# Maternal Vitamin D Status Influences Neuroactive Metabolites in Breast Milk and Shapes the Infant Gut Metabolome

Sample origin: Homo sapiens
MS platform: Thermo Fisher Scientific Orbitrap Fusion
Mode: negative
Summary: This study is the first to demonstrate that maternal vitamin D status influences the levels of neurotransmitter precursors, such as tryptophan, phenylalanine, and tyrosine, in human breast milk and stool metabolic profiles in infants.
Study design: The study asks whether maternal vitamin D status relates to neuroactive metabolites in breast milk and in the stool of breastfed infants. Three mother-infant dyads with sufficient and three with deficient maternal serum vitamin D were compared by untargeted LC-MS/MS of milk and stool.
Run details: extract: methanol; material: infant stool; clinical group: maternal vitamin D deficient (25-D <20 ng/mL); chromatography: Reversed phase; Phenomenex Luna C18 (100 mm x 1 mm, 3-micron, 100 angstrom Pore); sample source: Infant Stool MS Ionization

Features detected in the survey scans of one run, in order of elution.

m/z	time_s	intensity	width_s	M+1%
112.986	422	4.6e4	6	-
117.019	423	6.2e4	4	-
103.040	424	1.9e4	33	-
145.051	425	4.0e4	3	-
121.029	426	4.6e4	3	-
123.946	426	2.1e4	33	-
162.982	427	3.4e4	31	-
114.934	427	2.5e4	20	-
202.071	427	1.7e4	3	-
145.931	428	1.1e5	5	-
129.056	428	9.4e4	7	-
121.029	428	4.6e4	2	-
145.051	428	4.1e4	7	8
144.067	429	6.1e4	6	-
172.098	429	2.3e4	444	10
117.019	429	6.9e4	8	-
115.040	430	2.7e4	8	7
123.009	430	1.9e4	78	-
156.067	430	1.6e4	174	-
117.929	431	6.1e4	5	-
192.929	431	2.0e4	26	-
143.035	433	1.6e4	33	-
121.029	433	4.7e4	7	-
117.019	434	5.8e4	2	-
207.931	435	1.1e5	8	-
146.939	435	6.6e4	4	-
115.040	435	2.5e4	6	-
114.934	435	2.4e4	6	-
145.931	436	1.1e5	5	-
121.029	437	4.5e4	2	-
131.071	437	2.5e4	27	-
144.067	438	6.0e4	5	-
202.072	439	2.0e4	5	-
117.929	439	5.7e4	6	-
146.939	440	6.8e4	4	-
207.931	440	1.1e5	2	-
145.931	440	1.0e5	2	-
114.934	440	2.3e4	5	-
202.085	440	1.9e4	6	-
143.035	440	1.6e4	139	-
